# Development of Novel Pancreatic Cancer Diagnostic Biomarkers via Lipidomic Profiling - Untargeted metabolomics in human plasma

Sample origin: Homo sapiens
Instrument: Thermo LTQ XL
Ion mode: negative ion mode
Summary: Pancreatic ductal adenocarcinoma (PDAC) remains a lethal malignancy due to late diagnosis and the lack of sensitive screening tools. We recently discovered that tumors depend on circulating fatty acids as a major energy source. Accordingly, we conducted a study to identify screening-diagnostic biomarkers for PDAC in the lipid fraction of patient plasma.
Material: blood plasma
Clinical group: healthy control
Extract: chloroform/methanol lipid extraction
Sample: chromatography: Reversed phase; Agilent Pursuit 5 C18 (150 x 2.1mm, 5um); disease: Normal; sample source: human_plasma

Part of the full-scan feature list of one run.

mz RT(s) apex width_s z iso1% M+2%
167.0 80 2.5e5 7 - - -
266.8 80 1.6e5 3 - - -
152.9 80 3.7e5 21 - - -
210.8 80 2.4e5 11 - - -
270.8 80 1.5e5 3 - - -
150.9 81 3.8e5 21 - - -
129.1 82 3.1e5 5 - - -
367.2 82 2.8e5 2 - - -
195.8 94 4.3e5 42 - - -
197.8 95 5.6e5 42 - - -
199.8 95 2.8e5 42 - - -
154.9 95 1.4e5 17 - - -
160.8 100 8.0e5 43 - - -
162.8 100 7.7e5 47 - - -
164.8 100 2.6e5 47 - - -
413.2 101 2.4e5 17 - - -
410.2 104 3.3e6 18 1 23 -
412.2 104 1.1e6 18 - - -
420.2 105 3.4e6 11 1 24 -
91.0 105 8.8e5 7 - - -
374.2 105 4.3e5 12 - - -
239.1 108 3.1e5 8 - - -
154.9 112 1.4e5 13 - - -
344.0 117 1.7e5 80 - - -
271.8 117 1.3e5 10 - - -
269.8 117 1.2e5 9 - - -
293.2 126 1.2e6 8 1 17 -
329.2 126 4.8e5 8 - - -
191.1 126 3.2e5 7 - - -
331.1 126 1.5e5 6 - - -
351.1 126 1.4e5 5 - - -
271.8 131 1.0e5 6 - - -
257.8 131 2.2e5 39 - - -
164.9 131 1.7e5 66 - - -
269.8 131 9.4e4 7 - - -
255.8 132 2.3e5 37 - - -
219.8 136 1.8e5 35 - - -
221.8 140 1.1e5 22 - - -
259.8 144 7.1e4 8 - - -
91.0 148 7.9e5 5 - - -
103.0 149 4.7e5 60 - - -
105.0 149 1.8e5 49 - - -
267.1 149 1.6e5 7 - - -
89.0 149 1.0e5 7 - - -
232.9 149 6.5e4 35 - - -
213.0 150 2.2e5 117 - - -
169.0 150 1.1e5 102 - - -
448.3 152 7.0e4 5 - - -
265.1 160 1.3e5 8 - - -
233.2 163 2.1e5 8 - - -
228.9 166 5.9e4 12 - - -
215.2 171 8.4e4 8 - - -
239.1 172 9.7e4 8 - - -
175.0 178 2.1e5 60 - - -
170.9 178 1.1e5 49 - - -
242.9 178 8.7e4 40 - - -
159.0 178 5.8e4 28 - - -
113.0 178 1.2e6 41 - - -
91.0 178 5.9e5 2 - - -
311.2 178 1.1e5 10 - - -
238.9 178 1.0e5 38 - - -
391.3 189 5.2e6 7 1 26 3
427.3 189 1.3e6 6 1 23 -
429.3 189 4.0e5 6 1 26 -
454.3 189 1.6e5 5 - - -
459.3 189 2.9e5 8 1 28 -
449.3 189 2.1e5 8 - - -
164.9 192 7.0e4 20 - - -
325.2 192 1.3e5 11 - - -
241.2 194 1.6e5 6 - - -
293.2 194 1.2e5 6 - - -
250.1 196 7.0e5 5 1 16 -
181.0 196 2.2e5 27 - - -
238.9 196 9.8e4 21 - - -
376.2 196 8.9e4 4 - - -
229.2 196 7.1e4 29 - - -
242.9 197 7.5e4 21 - - -
159.0 199 5.1e4 7 - - -
323.2 202 5.8e5 5 - - -
313.1 202 3.5e5 5 - - -
277.2 202 1.4e5 5 - - -
315.1 202 1.2e5 5 - - -
249.0 203 1.4e5 32 - - -
267.2 203 6.5e4 4 - - -
339.2 205 1.4e5 10 - - -
297.2 205 9.9e4 9 - - -
243.2 211 1.3e5 8 - - -
257.2 211 1.0e5 40 - - -
388.3 211 5.4e4 3 - - -
502.3 214 6.3e4 4 - - -
512.3 214 3.9e5 5 1 23 -
586.3 214 1.6e5 5 - - -
498.3 215 7.2e4 3 - - -
201.1 215 4.6e4 14 - - -
562.3 216 9.5e4 5 - - -
538.3 222 7.1e5 5 1 23 -
473.3 222 4.0e5 5 1 31 -
378.2 222 1.9e5 5 - - -
528.3 222 9.7e4 5 - - -
91.0 223 2.7e5 6 - - -
271.2 223 1.0e5 50 - - -
173.1 223 1.0e5 54 - - -
269.2 223 8.8e4 7 - - -
187.1 225 6.1e4 33 - - -
249.1 226 1.2e5 5 - - -
612.3 229 3.2e5 5 1 34 -
285.2 229 1.3e5 32 - - -
524.3 229 5.5e5 5 1 28 17
588.3 229 2.8e5 5 1 30 -
500.3 231 3.3e5 5 1 26 -
295.2 232 9.9e4 5 - - -
564.3 233 1.8e6 6 1 29 5
476.3 233 7.9e5 5 1 24 -
554.3 233 1.2e5 6 - - -
379.2 237 3.6e5 4 - - -
530.3 237 1.4e5 14 - - -
333.2 237 9.5e4 4 - - -
608.3 237 6.8e4 7 - - -
369.2 238 6.5e4 3 - - -
113.0 239 4.6e5 8 - - -
187.1 239 5.2e4 9 - - -
145.1 239 4.6e4 10 - - -
181.0 240 6.6e4 5 - - -
229.2 240 4.3e4 2 - - -
159.1 241 4.1e4 5 - - -
566.3 241 1.2e5 4 - - -
590.3 241 9.6e4 3 - - -
532.3 242 4.0e4 6 - - -
540.3 245 3.4e6 7 1 27 5
480.3 245 4.4e4 5 - - -
452.3 246 3.2e5 5 1 24 -
339.2 248 6.1e5 4 1 24 -
297.2 249 2.2e5 4 - - -
566.3 251 1.4e6 6 1 29 5
478.3 251 2.0e5 5 - - -
313.3 251 8.8e4 11 - - -
556.3 251 8.4e4 5 - - -
301.2 252 2.9e5 4 - - -
271.2 254 1.2e6 4 1 17 -
277.2 254 1.8e5 4 - - -
325.3 254 5.3e4 8 - - -
257.2 255 4.7e4 9 - - -
436.3 257 1.4e5 4 - - -
229.2 257 4.9e4 5 - - -
524.3 257 1.2e5 5 - - -
297.2 258 1.0e5 6 - - -
187.1 258 6.2e4 3 - - -
201.1 258 5.0e4 2 - - -
360.3 260 1.1e5 4 - - -
554.3 260 2.0e5 8 1 30 -
465.3 260 1.2e5 7 - - -
249.0 261 1.2e5 10 - - -
526.3 263 7.4e4 4 - - -
363.2 264 6.7e5 4 1 24 -
365.2 264 2.1e5 4 - - -
395.2 264 1.4e5 4 - - -
283.2 264 1.2e5 4 - - -
327.2 264 2.2e6 5 1 24 -
479.4 266 1.2e5 8 - - -
659.5 267 1.8e5 6 - - -
509.3 267 9.5e4 3 - - -
173.1 267 7.0e4 2 - - -
735.6 267 6.9e4 6 - - -
303.2 268 5.0e5 5 1 20 -
113.0 269 8.1e5 18 - - -
349.3 269 2.2e5 2 - - -
181.0 269 1.4e5 4 - - -
249.0 269 1.1e5 2 - - -
313.3 270 2.7e5 6 - - -
315.2 270 1.4e5 2 - - -
396.2 270 9.8e4 2 - - -
299.3 271 3.1e5 4 - - -
279.2 271 1.6e6 3 1 19 -
325.2 271 1.8e5 5 - - -
341.3 272 2.9e5 6 - - -
445.3 272 1.6e5 4 - - -
363.2 272 1.4e5 4 - - -
480.3 273 6.1e5 4 1 23 -
329.2 273 2.9e5 4 - - -
568.4 273 1.9e6 6 1 29 5
744.4 274 8.8e4 3 - - -
558.3 274 8.3e4 5 - - -
465.3 278 7.5e5 7 1 28 -
187.1 278 7.7e4 7 - - -
229.2 278 5.5e4 7 - - -
173.1 278 1.1e5 9 - - -
201.1 278 5.8e4 7 - - -
243.2 278 4.3e4 4 - - -
213.0 280 8.2e4 11 - - -
507.4 280 6.7e4 6 - - -
479.3 281 2.4e5 5 - - -
169.0 281 5.4e4 9 - - -
299.3 282 3.6e5 6 1 20 -
103.0 282 8.5e4 4 - - -
362.3 283 9.3e4 2 - - -
464.3 284 1.3e5 5 - - -
327.3 286 4.2e5 6 - - -
441.4 286 1.1e5 3 - - -
297.2 286 9.0e4 7 - - -
255.2 286 4.9e5 4 - - -
